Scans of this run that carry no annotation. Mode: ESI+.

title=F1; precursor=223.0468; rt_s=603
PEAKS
1. 129.0996;20
2. 141.0565;27
3. 150.0111;19
4. 165.0260;19
5. 165.9456;17
6. 165.9889;24
7. 169.0462;16
8. 190.0193;24
9. 191.0003;62
10. 194.9926;18
11. 207.0328;81
12. 208.0327;65
13. 209.0125;100
14. 210.0081;19
15. 213.9792;19

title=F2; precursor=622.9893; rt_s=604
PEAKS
1. 269.9348;5
2. 289.9439;7
3. 291.9378;6
4. 331.9546;13
5. 333.9485;4
6. 351.9598;9
7. 353.9575;5
8. 393.9709;21
9. 413.9767;16
10. 415.9736;14
11. 455.9855;21
12. 457.9815;5
13. 475.9927;20
14. 477.9874;35
15. 540.0063;100
16. 541.0026;10
17. 558.0149;33
18. 559.0190;5

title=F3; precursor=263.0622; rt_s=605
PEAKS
1. 190.0622;10
2. 206.1005;2
3. 217.0767;14
4. 218.0797;3
5. 225.0372;3
6. 235.0824;2
7. 245.0690;100
8. 246.0724;18
9. 261.0991;2
10. 261.1357;3

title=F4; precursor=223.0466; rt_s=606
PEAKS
1. 143.0602;7
2. 167.0532;10
3. 169.0335;14
4. 170.1153;12
5. 190.9538;8
6. 190.9962;29
7. 192.0027;17
8. 192.9995;11
9. 202.8688;8
10. 207.0327;100
11. 208.0314;29
12. 208.0671;9
13. 209.0118;76
14. 210.0109;22
15. 211.0071;7
16. 213.0070;8
17. 213.9693;9
18. 214.9845;11

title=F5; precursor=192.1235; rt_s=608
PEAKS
1. 95.0538;2
2. 100.0754;4
3. 101.0791;3
4. 119.0491;100
5. 119.0765;2
6. 120.0524;17
7. 122.1051;2
8. 125.9583;2
9. 135.0430;12
10. 150.0862;2
11. 169.0293;3
12. 174.1495;2
13. 190.0321;2

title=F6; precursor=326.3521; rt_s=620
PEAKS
1. 119.0855;37
2. 122.0700;33
3. 127.0704;30
4. 137.0888;28
5. 165.0504;28
6. 167.1012;29
7. 177.0895;28
8. 184.2030;37
9. 186.2259;74
10. 187.2235;66
11. 189.0871;30
12. 191.0218;31
13. 193.1207;28
14. 204.1121;35
15. 296.3217;30
16. 310.3092;100
17. 311.3143;56
18. 324.2893;31

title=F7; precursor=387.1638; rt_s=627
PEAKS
1. 147.1178;4
2. 175.0149;100
3. 176.0176;6
4. 181.0217;6
5. 182.0858;3
6. 188.1591;3
7. 193.0259;12
8. 217.0433;3
9. 225.0432;5
10. 227.0481;7
11. 227.1265;3
12. 231.0754;18
13. 235.1339;3
14. 275.0673;24
15. 325.3275;4
16. 331.1287;66
17. 332.1290;8
18. 333.1391;3

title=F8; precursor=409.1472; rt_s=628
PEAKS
1. 114.0854;26
2. 151.9912;21
3. 153.0523;26
4. 155.0231;26
5. 171.0125;84
6. 173.0790;29
7. 174.9794;27
8. 193.0440;20
9. 223.1026;24
10. 226.0429;31
11. 245.1269;24
12. 256.0418;22
13. 260.1548;21
14. 285.0024;24
15. 309.2069;22
16. 310.3114;100
17. 311.3237;24
18. 362.1554;25

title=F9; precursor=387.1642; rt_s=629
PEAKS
1. 101.0596;11
2. 161.1040;3
3. 164.0930;3
4. 175.0145;100
5. 176.0149;10
6. 193.0254;8
7. 194.9963;3
8. 199.0354;3
9. 209.9430;3
10. 225.0441;7
11. 227.0450;20
12. 228.0513;5
13. 231.0779;14
14. 237.1157;3
15. 257.1125;3
16. 275.0676;22
17. 331.1286;47
18. 332.1351;3

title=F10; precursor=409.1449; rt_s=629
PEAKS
1. 96.0421;20
2. 109.0779;21
3. 113.0956;22
4. 152.9808;21
5. 168.0963;20
6. 171.0165;100
7. 173.0137;41
8. 188.0974;20
9. 191.0011;21
10. 204.0981;20
11. 225.1354;22
12. 252.1030;24
13. 289.1084;23
14. 311.3326;51
15. 343.2125;22
16. 349.1872;20
17. 406.2644;34
18. 406.2946;30

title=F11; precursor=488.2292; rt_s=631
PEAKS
1. 107.0861;18
2. 108.0893;4
3. 109.0691;6
4. 109.1005;4
5. 119.0856;100
6. 120.0876;11
7. 130.0630;5
8. 135.0818;27
9. 181.0822;5
10. 187.0316;4
11. 189.0880;4
12. 224.0919;4
13. 238.1867;4
14. 257.0016;4
15. 329.1859;4
16. 416.2301;4
17. 446.3524;4
18. 447.2038;4

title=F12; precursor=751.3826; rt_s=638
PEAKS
1. 259.1262;4
2. 335.2174;12
3. 337.2385;5
4. 338.2653;5
5. 339.2673;5
6. 437.1928;100
7. 438.1970;23
8. 749.2568;8

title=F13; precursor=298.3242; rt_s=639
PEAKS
1. 95.0495;46
2. 95.0879;44
3. 107.0841;71
4. 119.0907;42
5. 123.1162;33
6. 137.0925;34
7. 139.0609;39
8. 145.9895;38
9. 147.1228;54
10. 159.1128;33
11. 166.0259;34
12. 175.1171;44
13. 177.1551;40
14. 221.1897;34
15. 223.0236;44
16. 279.2323;34
17. 283.0272;100
18. 283.1548;36

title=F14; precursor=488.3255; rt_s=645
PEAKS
1. 107.0858;4
2. 119.0853;4
3. 136.0608;18
4. 137.0447;100
5. 138.0481;6
6. 139.1459;3
7. 148.1068;3
8. 164.0945;3
9. 193.1562;4
10. 195.1166;3
11. 283.1923;3
12. 335.2947;8
13. 444.3428;5
14. 446.3517;4
15. 471.3310;31
16. 472.3384;20
17. 473.3395;3
18. 486.0737;3

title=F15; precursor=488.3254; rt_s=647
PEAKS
1. 109.0842;2
2. 110.0367;3
3. 111.1143;3
4. 114.0794;4
5. 127.1115;3
6. 133.1487;3
7. 136.0645;7
8. 137.0457;100
9. 138.0453;3
10. 175.0301;3
11. 248.9877;3
12. 261.2218;4
13. 443.3414;4
14. 444.3506;6
15. 446.3506;7
16. 471.3314;29
17. 472.3296;10
18. 473.3311;3

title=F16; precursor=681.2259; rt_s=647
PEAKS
1. 150.0743;48
2. 173.0112;47
3. 213.9974;39
4. 223.0986;42
5. 235.1332;64
6. 306.9546;40
7. 319.2169;47
8. 333.1920;45
9. 334.0630;40
10. 337.1117;59
11. 338.1134;43
12. 353.1529;47
13. 382.1896;40
14. 437.1923;100
15. 454.0993;39
16. 584.3632;40
17. 591.2729;94
18. 679.4352;40

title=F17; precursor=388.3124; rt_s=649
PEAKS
1. 96.0749;99
2. 137.0939;67
3. 150.0439;60
4. 162.1312;68
5. 167.1025;81
6. 200.0413;68
7. 223.0621;93
8. 225.0398;91
9. 227.0393;71
10. 241.1872;69
11. 268.0384;69
12. 279.2234;64
13. 285.0018;70
14. 299.0645;81
15. 317.2887;63
16. 318.2776;100
17. 329.9914;65
18. 371.1992;69

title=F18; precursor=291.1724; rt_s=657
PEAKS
1. 107.0866;10
2. 121.0276;5
3. 122.0555;9
4. 129.0622;7
5. 135.0782;8
6. 147.0846;7
7. 149.0464;5
8. 151.0919;7
9. 217.1584;8
10. 233.1525;7
11. 234.1602;6
12. 247.1517;9
13. 247.2339;6
14. 249.1839;100
15. 250.1884;12
16. 272.2198;8
17. 275.2098;6
18. 289.1914;6

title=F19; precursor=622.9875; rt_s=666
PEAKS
1. 125.9889;7
2. 289.9430;9
3. 311.9419;6
4. 331.9499;13
5. 351.9590;10
6. 353.9526;9
7. 373.9638;7
8. 393.9692;26
9. 413.9777;15
10. 415.9700;12
11. 455.9890;14
12. 457.9840;8
13. 475.9931;21
14. 477.9879;44
15. 478.9947;7
16. 540.0050;100
17. 541.0084;12
18. 558.0169;37

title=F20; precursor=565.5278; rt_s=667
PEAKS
1. 123.0438;8
2. 239.1241;7
3. 281.2072;9
4. 281.2971;14
5. 282.2784;100
6. 283.2787;19
7. 297.0316;7
8. 299.3047;20
9. 306.2440;6
10. 309.3272;13
11. 310.3083;72
12. 311.3130;33
13. 326.1420;7
14. 327.3373;13
15. 328.3367;6
16. 519.2362;6
17. 559.1075;7
18. 563.5832;7

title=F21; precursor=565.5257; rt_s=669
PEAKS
1. 125.0949;4
2. 131.0134;6
3. 219.1276;6
4. 277.1390;6
5. 279.1579;5
6. 281.2999;11
7. 282.0819;6
8. 282.2785;97
9. 283.2823;31
10. 299.3055;16
11. 309.3281;11
12. 310.3099;100
13. 311.3138;12
14. 320.2599;9
15. 327.3114;5
16. 350.2769;5
17. 357.1409;5
18. 464.3231;5

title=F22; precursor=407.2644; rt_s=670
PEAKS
1. 109.1034;31
2. 120.0859;19
3. 137.0024;16
4. 155.0183;92
5. 171.0118;100
6. 172.0152;20
7. 173.0276;17
8. 189.0216;26
9. 196.1323;15
10. 222.1074;13
11. 223.0630;43
12. 224.1300;20
13. 225.0394;39
14. 226.0475;40
15. 256.1512;13
16. 267.0638;16
17. 289.0962;16
18. 299.0625;39

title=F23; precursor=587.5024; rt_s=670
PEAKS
1. 123.0442;38
2. 159.0112;26
3. 197.1040;23
4. 217.1014;24
5. 222.0373;22
6. 251.1334;34
7. 267.0716;21
8. 317.2213;22
9. 329.0817;30
10. 340.2549;23
11. 355.2456;24
12. 368.1593;21
13. 409.1770;28
14. 441.2152;23
15. 452.0284;23
16. 549.4260;22
17. 558.0174;100
18. 585.3149;22

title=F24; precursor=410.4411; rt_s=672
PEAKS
1. 95.0806;64
2. 133.0668;58
3. 144.9835;57
4. 151.1175;47
5. 172.0117;100
6. 175.9706;62
7. 181.1559;52
8. 186.2073;46
9. 192.9876;46
10. 207.1770;61
11. 214.2463;85
12. 217.0316;54
13. 224.0754;46
14. 225.1550;49
15. 242.1304;48
16. 302.0580;53
17. 363.1691;77
18. 408.2950;81

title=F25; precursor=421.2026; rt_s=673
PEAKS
1. 96.9960;8
2. 120.9522;8
3. 146.9800;24
4. 164.9897;9
5. 203.0429;32
6. 213.0971;8
7. 221.0537;33
8. 247.0908;9
9. 263.0672;8
10. 321.1428;100
11. 322.1487;9
12. 322.2363;8
13. 323.1499;9
14. 333.1275;9
15. 365.2058;8
16. 396.1695;8
17. 404.3000;10
18. 419.3045;11

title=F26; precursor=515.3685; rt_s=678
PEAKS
1. 120.0910;5
2. 159.1136;4
3. 164.0931;100
4. 165.0953;7
5. 179.1049;4
6. 185.0077;5
7. 193.0816;5
8. 196.0394;4
9. 198.8679;6
10. 225.0738;4
11. 227.1190;7
12. 228.9952;4
13. 240.1596;4
14. 251.1999;4
15. 283.2568;10
16. 449.2592;4
17. 499.3795;4
18. 513.4611;5

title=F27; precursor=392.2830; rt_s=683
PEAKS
1. 97.1188;13
2. 111.0519;13
3. 121.1024;12
4. 123.0746;14
5. 147.1159;13
6. 149.0279;38
7. 150.0773;12
8. 167.0199;11
9. 181.1093;13
10. 198.1115;11
11. 199.1428;14
12. 217.1149;12
13. 250.1795;100
14. 251.1729;16
15. 264.1979;35
16. 265.1661;14
17. 375.2945;13
18. 390.2572;13

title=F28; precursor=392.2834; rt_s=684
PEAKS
1. 120.0759;18
2. 128.0499;20
3. 135.1195;19
4. 137.1327;15
5. 138.0906;16
6. 149.0214;17
7. 158.0162;16
8. 165.0935;17
9. 169.0859;19
10. 210.1901;20
11. 217.0347;19
12. 222.1103;16
13. 250.1756;63
14. 264.1904;100
15. 331.2637;16
16. 332.2250;18
17. 376.2758;16
18. 390.2963;23

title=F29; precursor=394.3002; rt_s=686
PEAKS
1. 97.0655;7
2. 107.0853;7
3. 109.0991;5
4. 125.0607;7
5. 149.0240;18
6. 169.0370;6
7. 175.0754;5
8. 230.1971;6
9. 236.1629;35
10. 237.1695;6
11. 246.1566;6
12. 250.1743;26
13. 251.2048;5
14. 265.1959;5
15. 267.0447;6
16. 273.1790;5
17. 291.1693;9
18. 392.3122;100

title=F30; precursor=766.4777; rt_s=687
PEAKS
1. 121.0641;17
2. 133.0852;51
3. 135.0799;20
4. 147.0806;21
5. 163.1074;16
6. 165.0900;20
7. 175.0956;13
8. 177.1130;46
9. 207.1399;11
10. 247.2057;63
11. 255.1576;13
12. 291.2290;100
13. 292.2319;28
14. 335.2515;19
15. 392.3109;48
16. 393.3175;15
17. 749.5054;40
18. 750.5018;18

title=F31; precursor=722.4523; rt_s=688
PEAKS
1. 121.0649;16
2. 133.0859;39
3. 147.0760;7
4. 149.0948;10
5. 165.0882;13
6. 177.1108;33
7. 191.1024;9
8. 193.1235;13
9. 209.1186;12
10. 247.2031;62
11. 273.2235;9
12. 289.2490;8
13. 291.2302;100
14. 292.2343;9
15. 335.2553;13
16. 423.1776;8
17. 705.4749;32
18. 706.4722;12

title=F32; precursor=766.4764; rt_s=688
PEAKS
1. 121.0615;13
2. 131.0718;13
3. 133.0849;51
4. 147.0813;31
5. 165.0903;22
6. 175.0919;21
7. 177.1129;30
8. 191.1047;21
9. 209.1117;12
10. 219.1186;13
11. 247.2057;100
12. 273.2176;15
13. 291.2295;87
14. 292.2349;28
15. 353.2116;16
16. 392.3023;27
17. 394.3206;16
18. 749.5015;33

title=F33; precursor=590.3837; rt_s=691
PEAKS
1. 121.0638;15
2. 133.0856;56
3. 147.0785;18
4. 148.0808;14
5. 165.0916;25
6. 177.1111;20
7. 209.1149;26
8. 247.2029;98
9. 248.2054;26
10. 273.2187;27
11. 291.2315;100
12. 292.2338;36
13. 310.3119;29
14. 335.2540;14
15. 447.2593;17
16. 573.3943;16
17. 587.5486;100
18. 588.5491;54

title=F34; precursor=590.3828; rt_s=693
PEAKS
1. 121.0637;9
2. 133.0885;33
3. 135.0808;14
4. 163.1125;13
5. 165.0917;17
6. 247.2080;46
7. 253.1459;9
8. 291.2303;50
9. 292.2280;9
10. 305.2460;9
11. 310.3066;52
12. 351.2888;18
13. 447.2607;13
14. 448.2642;12
15. 573.3881;15
16. 587.4667;11
17. 587.5435;100
18. 588.5479;76

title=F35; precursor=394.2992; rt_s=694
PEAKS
1. 105.0698;11
2. 112.0745;9
3. 118.0885;9
4. 149.0248;12
5. 159.1145;8
6. 165.0617;7
7. 172.0630;7
8. 194.0793;8
9. 236.1615;9
10. 250.1705;7
11. 279.1688;9
12. 279.2028;8
13. 291.1621;16
14. 295.2148;8
15. 333.2036;10
16. 336.2316;13
17. 357.2267;8
18. 392.3122;100

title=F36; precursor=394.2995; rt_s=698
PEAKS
1. 97.0684;41
2. 107.0858;33
3. 123.0757;47
4. 154.0562;41
5. 181.0893;35
6. 186.0739;41
7. 193.0814;34
8. 211.0983;49
9. 219.1721;36
10. 227.1431;36
11. 236.1342;37
12. 291.1602;36
13. 323.2326;37
14. 333.2072;41
15. 335.1844;34
16. 336.2266;100
17. 347.1700;41
18. 375.2990;39

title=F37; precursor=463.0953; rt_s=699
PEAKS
1. 167.0499;8
2. 209.0284;5
3. 211.0266;7
4. 223.0635;50
5. 224.0652;9
6. 225.0426;100
7. 226.0427;14
8. 227.0186;16
9. 243.0514;4
10. 266.9990;5
11. 281.0499;12
12. 283.0235;10
13. 285.0121;9
14. 299.0607;85
15. 300.0598;29
16. 301.0543;19
17. 355.0670;7
18. 418.1928;5

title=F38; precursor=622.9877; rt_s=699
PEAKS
1. 125.9936;6
2. 269.9377;7
3. 287.9538;5
4. 292.9165;5
5. 331.9540;17
6. 351.9566;10
7. 353.9563;5
8. 373.9716;8
9. 393.9679;17
10. 413.9791;9
11. 415.9672;13
12. 455.9866;15
13. 457.9779;7
14. 475.9943;23
15. 477.9870;34
16. 540.0052;100
17. 541.0073;8
18. 558.0162;30

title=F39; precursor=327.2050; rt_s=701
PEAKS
1. 105.0662;18
2. 149.1315;14
3. 157.9125;16
4. 167.1039;18
5. 201.1690;18
6. 223.2457;12
7. 247.0750;12
8. 280.1522;19
9. 285.0045;18
10. 307.1135;15
11. 308.3251;17
12. 325.2124;100

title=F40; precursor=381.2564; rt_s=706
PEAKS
1. 95.0845;14
2. 107.0844;9
3. 126.0937;13
4. 148.0923;10
5. 174.0859;10
6. 180.0983;19
7. 191.1458;10
8. 195.0958;9
9. 206.1195;23
10. 225.1599;14
11. 234.1113;17
12. 251.0412;19
13. 263.1327;23
14. 264.1803;10
15. 291.1673;54
16. 336.2282;100
17. 343.2229;11
18. 379.2633;12

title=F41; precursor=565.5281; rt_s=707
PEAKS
1. 111.1176;3
2. 123.0786;5
3. 124.0884;4
4. 281.2948;19
5. 282.2788;100
6. 283.2846;23
7. 284.2855;3
8. 299.3041;21
9. 300.3062;4
10. 309.3264;19
11. 310.3085;96
12. 311.3165;14
13. 312.3184;6
14. 319.2165;4
15. 327.3320;19
16. 328.3396;6
17. 376.4077;3
18. 562.3959;3

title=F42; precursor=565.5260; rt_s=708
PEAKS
1. 121.0955;3
2. 267.2672;4
3. 281.2934;13
4. 282.2778;100
5. 283.2535;4
6. 283.2869;14
7. 299.3023;15
8. 300.3112;7
9. 308.2896;5
10. 309.3257;14
11. 310.3093;84
12. 311.3142;18
13. 312.3268;3
14. 327.3387;15
15. 328.3297;3
16. 406.3063;3
17. 563.3442;4
18. 563.3893;4

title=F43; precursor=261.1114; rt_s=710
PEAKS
1. 131.0618;75
2. 137.0974;69
3. 158.0891;84
4. 164.1091;100
5. 165.1224;78
6. 173.1041;66
7. 176.1295;92
8. 186.0489;67
9. 204.0936;71
10. 206.1203;68
11. 209.1286;86
12. 229.2363;91

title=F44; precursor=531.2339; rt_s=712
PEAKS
1. 119.0851;100
2. 120.0918;25
3. 129.0520;23
4. 132.0832;39
5. 147.1164;23
6. 160.0766;92
7. 178.0837;21
8. 210.1861;26
9. 220.1254;23
10. 238.1152;23
11. 263.1215;21
12. 288.1927;22
13. 323.1295;95
14. 351.2635;25
15. 352.2268;23
16. 355.2121;23
17. 369.2537;27
18. 529.2645;30

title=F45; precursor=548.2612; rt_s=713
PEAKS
1. 107.0871;4
2. 119.0854;100
3. 121.0934;5
4. 129.0526;5
5. 133.0652;14
6. 135.0812;9
7. 173.0932;3
8. 197.0744;3
9. 261.1042;6
10. 263.1252;30
11. 264.1336;4
12. 282.2806;5
13. 296.2940;4
14. 343.2242;5
15. 529.4059;3
16. 532.2780;4
17. 545.3837;5
18. 545.4409;3

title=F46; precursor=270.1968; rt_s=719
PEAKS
1. 98.0617;10
2. 112.0772;6
3. 115.0700;5
4. 123.0795;5
5. 123.1136;5
6. 126.0893;5
7. 140.1095;10
8. 147.1176;8
9. 167.1157;19
10. 168.1021;48
11. 177.1275;7
12. 179.1210;6
13. 187.0996;6
14. 207.1521;26
15. 225.1583;100
16. 226.1586;33
17. 229.1272;5
18. 230.1357;6

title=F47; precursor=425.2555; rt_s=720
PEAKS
1. 111.1062;20
2. 140.9579;18
3. 149.0241;16
4. 178.1699;15
5. 193.0833;32
6. 210.1860;29
7. 237.1138;16
8. 279.1625;18
9. 298.1684;24
10. 309.1743;20
11. 311.1454;18
12. 370.2369;17
13. 380.2368;18
14. 381.3031;19
15. 382.2278;17
16. 382.2722;19
17. 409.2696;19
18. 423.2690;100

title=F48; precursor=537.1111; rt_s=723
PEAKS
1. 223.0630;7
2. 225.0403;10
3. 254.2468;6
4. 266.9968;5
5. 268.9842;4
6. 281.0538;9
7. 281.2946;21
8. 282.2787;100
9. 283.0352;4
10. 283.2823;17
11. 285.0119;9
12. 299.0621;13
13. 299.3045;18
14. 300.3078;5
15. 355.0680;19
16. 356.0753;7
17. 371.1021;5
18. 461.2790;6

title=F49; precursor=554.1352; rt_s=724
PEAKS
1. 223.0614;65
2. 224.0632;20
3. 225.0415;73
4. 266.9975;18
5. 268.9803;11
6. 281.0501;14
7. 285.0072;40
8. 286.0093;15
9. 287.0032;13
10. 299.0614;77
11. 300.0599;26
12. 301.0525;11
13. 355.0710;100
14. 356.0712;25
15. 357.0609;11
16. 359.0255;11
17. 373.0784;13
18. 551.6284;9

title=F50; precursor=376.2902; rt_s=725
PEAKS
1. 97.0654;52
2. 117.0686;49
3. 123.1131;70
4. 133.1018;100
5. 136.1210;52
6. 156.0748;50
7. 164.9913;46
8. 203.1072;49
9. 223.2046;53
10. 229.0786;53
11. 262.1321;45
12. 317.1645;43
13. 319.1561;60
14. 319.2295;48
15. 328.2821;58
16. 343.1693;42
17. 357.1910;46
18. 374.3073;51

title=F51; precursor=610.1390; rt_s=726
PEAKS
1. 149.0467;7
2. 167.0531;23
3. 221.0817;11
4. 239.0941;58
5. 240.0935;12
6. 281.0514;12
7. 285.0085;35
8. 299.0587;52
9. 300.0617;12
10. 301.0604;13
11. 303.0197;10
12. 355.0697;100
13. 356.0692;38
14. 357.0687;17
15. 373.0794;10
16. 400.9820;8
17. 415.0374;9
18. 418.9973;19

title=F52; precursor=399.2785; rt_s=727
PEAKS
1. 137.0961;78
2. 149.0553;36
3. 190.9805;46
4. 195.0657;39
5. 195.1485;37
6. 205.0975;41
7. 235.1259;36
8. 236.1261;44
9. 269.0947;42
10. 292.1813;52
11. 311.1538;36
12. 327.0136;38
13. 336.2265;51
14. 342.2233;35
15. 355.2114;46
16. 378.1772;35
17. 397.2467;45
18. 397.3344;100

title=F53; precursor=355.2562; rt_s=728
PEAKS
1. 109.0677;65
2. 111.0420;100
3. 119.0820;71
4. 142.9517;60
5. 153.0912;64
6. 162.0912;75
7. 193.1250;70
8. 193.1581;67
9. 195.0721;88
10. 200.1129;60
11. 209.0795;72
12. 237.1158;79
13. 267.1250;72
14. 280.1255;75
15. 311.2037;73
16. 312.2858;68
17. 353.2064;69
18. 353.3097;60

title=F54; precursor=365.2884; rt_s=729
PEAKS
1. 95.0875;11
2. 124.1102;9
3. 139.1071;8
4. 152.1059;13
5. 180.1765;17
6. 205.0458;8
7. 208.1661;10
8. 233.1137;9
9. 253.1051;10
10. 264.2290;9
11. 320.2906;100
12. 321.1660;9
13. 321.2911;30
14. 330.2729;12
15. 346.2860;8
16. 348.2909;50
17. 349.2855;17
18. 363.2156;8

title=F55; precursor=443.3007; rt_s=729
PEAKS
1. 131.0045;72
2. 137.0688;40
3. 145.1008;39
4. 165.1571;41
5. 175.0878;39
6. 177.0866;51
7. 181.0825;46
8. 197.0780;44
9. 263.2473;44
10. 311.1668;36
11. 312.1826;46
12. 368.2292;48
13. 376.3269;100
14. 381.2835;37
15. 390.3412;55
16. 399.2191;46
17. 441.2609;36
18. 441.3071;66

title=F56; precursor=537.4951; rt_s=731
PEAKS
1. 121.1034;2
2. 254.2457;4
3. 281.2918;17
4. 282.2779;100
5. 283.2807;16
6. 284.2835;2
7. 299.3075;9
8. 300.3081;5
9. 461.2679;2

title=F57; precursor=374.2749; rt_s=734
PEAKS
1. 109.0970;100
2. 111.0768;35
3. 133.1032;53
4. 205.1289;38
5. 223.1319;35
6. 227.0272;36
7. 227.1936;41
8. 247.0061;48
9. 271.1984;90
10. 273.2206;52
11. 279.1246;77
12. 282.0533;36
13. 286.0131;38
14. 296.0403;41
15. 307.1248;45
16. 310.1569;39
17. 313.1323;40
18. 319.2301;43

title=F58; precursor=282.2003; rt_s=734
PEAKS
1. 105.0674;7
2. 106.0654;5
3. 119.0879;10
4. 125.0858;5
5. 132.0862;5
6. 134.0957;100
7. 156.1472;4
8. 162.1284;5
9. 165.0523;5
10. 184.1329;5
11. 193.1459;6
12. 196.0611;5
13. 201.1986;5
14. 211.1359;30
15. 212.1483;5
16. 235.1428;7
17. 238.1073;8
18. 265.0468;5

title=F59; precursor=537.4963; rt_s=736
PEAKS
1. 254.2457;5
2. 281.2936;14
3. 282.2781;100
4. 283.2823;22
5. 284.2817;2
6. 299.3049;13
7. 310.3075;3
8. 535.3881;6

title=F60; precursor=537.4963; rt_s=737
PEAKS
1. 254.2492;3
2. 281.2941;11
3. 282.2780;100
4. 283.2827;21
5. 299.3059;14
6. 300.3097;3
7. 535.3851;4

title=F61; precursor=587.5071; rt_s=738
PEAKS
1. 152.1189;57
2. 178.1764;65
3. 181.0839;60
4. 191.1028;60
5. 195.0574;61
6. 217.1174;71
7. 237.1116;77
8. 239.1584;66
9. 251.1242;67
10. 257.0729;60
11. 307.1161;78
12. 307.1418;63
13. 327.2039;62
14. 371.2198;72
15. 468.3494;61
16. 531.5573;60
17. 584.9031;100
18. 585.5267;74

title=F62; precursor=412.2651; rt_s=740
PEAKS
1. 376.3171;100
2. 377.3212;19

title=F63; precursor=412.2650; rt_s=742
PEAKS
1. 376.3171;100
2. 377.3208;28
3. 378.3260;2

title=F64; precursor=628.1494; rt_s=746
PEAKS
1. 167.0542;8
2. 223.0636;52
3. 224.0637;10
4. 225.0427;35
5. 281.0511;10
6. 285.0092;42
7. 286.0104;9
8. 299.0604;57
9. 300.0616;16
10. 303.0193;12
11. 355.0691;100
12. 356.0697;34
13. 357.0667;18
14. 359.0283;28
15. 360.0280;8
16. 371.1002;19
17. 373.0865;8
18. 429.0883;9

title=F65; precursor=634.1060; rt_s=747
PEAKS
1. 223.0616;51
2. 224.0619;41
3. 225.0566;47
4. 226.0562;23
5. 285.0168;19
6. 286.0051;25
7. 287.0060;26
8. 299.0652;29
9. 300.0590;29
10. 301.0585;78
11. 302.0575;24
12. 355.0710;27
13. 356.0742;58
14. 357.0680;100
15. 358.0653;91
16. 359.0657;32
17. 361.0298;34
18. 373.0967;31

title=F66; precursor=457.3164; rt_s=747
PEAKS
1. 109.1032;44
2. 118.0867;36
3. 123.0408;38
4. 135.0783;24
5. 149.0988;26
6. 181.1305;31
7. 273.1805;25
8. 277.1344;25
9. 283.2575;25
10. 316.1608;28
11. 330.1350;33
12. 349.1652;25
13. 389.3357;26
14. 397.2522;29
15. 399.2858;100
16. 400.2734;25
17. 401.2374;25
18. 455.3288;42

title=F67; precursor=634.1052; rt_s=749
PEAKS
1. 197.0808;57
2. 209.0749;84
3. 225.0610;64
4. 286.0048;55
5. 299.0680;53
6. 300.0637;66
7. 301.0617;71
8. 344.0085;48
9. 356.0761;49
10. 357.0716;75
11. 358.0665;100
12. 359.0672;86
13. 361.0321;57
14. 373.1013;89
15. 375.3011;50
16. 546.4780;47
17. 631.3442;52
18. 632.3644;46

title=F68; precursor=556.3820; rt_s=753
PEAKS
1. 109.0493;4
2. 127.0817;5
3. 136.0613;100
4. 148.0625;11
5. 159.1213;4
6. 223.0632;12
7. 225.0429;8
8. 234.1269;6
9. 239.0909;5
10. 285.0091;9
11. 355.0620;9
12. 357.0812;5
13. 403.2725;5
14. 470.3545;8
15. 487.3701;20
16. 488.3640;45
17. 489.3569;29
18. 553.2635;4

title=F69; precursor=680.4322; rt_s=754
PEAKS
1. 181.0770;6
2. 323.1484;5
3. 358.2496;5
4. 376.3085;7
5. 439.2000;22
6. 495.2655;86
7. 496.2689;28
8. 497.2776;12
9. 551.3315;100
10. 552.3296;40
11. 607.3904;73
12. 608.3877;38
13. 663.4522;28
14. 664.4511;14
15. 665.4624;10
16. 677.3480;6
17. 677.4327;6
18. 677.4753;7

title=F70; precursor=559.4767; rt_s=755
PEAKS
1. 123.0431;33
2. 123.0829;21
3. 136.0629;100
4. 137.0574;30
5. 139.0712;16
6. 149.0632;18
7. 181.0842;17
8. 193.1538;16
9. 204.1192;27
10. 226.0413;17
11. 253.1040;16
12. 265.1455;15
13. 488.3537;75
14. 489.3629;56
15. 490.3599;16
16. 504.5917;15
17. 556.4481;25
18. 557.4328;24

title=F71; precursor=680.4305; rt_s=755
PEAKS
1. 181.0801;6
2. 237.1050;5
3. 439.2027;36
4. 440.2052;6
5. 495.2632;100
6. 496.2730;24
7. 497.2806;8
8. 551.3270;100
9. 552.3331;36
10. 553.3347;8
11. 591.2832;4
12. 607.3918;52
13. 608.3906;25
14. 609.3852;8
15. 663.4529;29
16. 664.4554;19
17. 665.4523;8
18. 677.4443;11

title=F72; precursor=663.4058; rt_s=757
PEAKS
1. 204.1519;6
2. 311.2974;6
3. 327.0767;9
4. 334.2509;7
5. 383.1378;10
6. 439.2049;41
7. 440.2180;7
8. 463.3480;7
9. 477.2553;7
10. 495.2679;100
11. 496.2686;29
12. 551.3308;50
13. 552.3300;11
14. 607.3940;30
15. 608.3893;12
16. 661.4500;9
17. 661.4960;14
18. 661.5353;7

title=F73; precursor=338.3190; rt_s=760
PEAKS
1. 95.0493;51
2. 97.0992;61
3. 99.0526;51
4. 103.0949;36
5. 153.0870;33
6. 156.1333;38
7. 181.1549;48
8. 195.0887;35
9. 205.1320;34
10. 209.0706;33
11. 221.1715;44
12. 242.2487;45
13. 265.0928;38
14. 292.2125;87
15. 293.1485;35
16. 293.2107;48
17. 294.1674;100
18. 336.3396;39

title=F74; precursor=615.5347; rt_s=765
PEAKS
1. 109.0982;87
2. 111.0108;52
3. 175.0411;33
4. 176.0645;28
5. 180.0694;31
6. 191.1047;27
7. 215.9847;29
8. 237.1063;47
9. 239.0845;37
10. 283.2568;28
11. 310.1676;33
12. 324.1130;30
13. 374.3040;51
14. 393.2237;30
15. 527.3434;29
16. 529.4283;28
17. 559.5117;100
18. 613.5259;32

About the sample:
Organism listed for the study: Colostethus panamansis
MS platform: maXis
This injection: extract: ethyl acetate; setting: dorsal skin; medium: R2A broth
Project: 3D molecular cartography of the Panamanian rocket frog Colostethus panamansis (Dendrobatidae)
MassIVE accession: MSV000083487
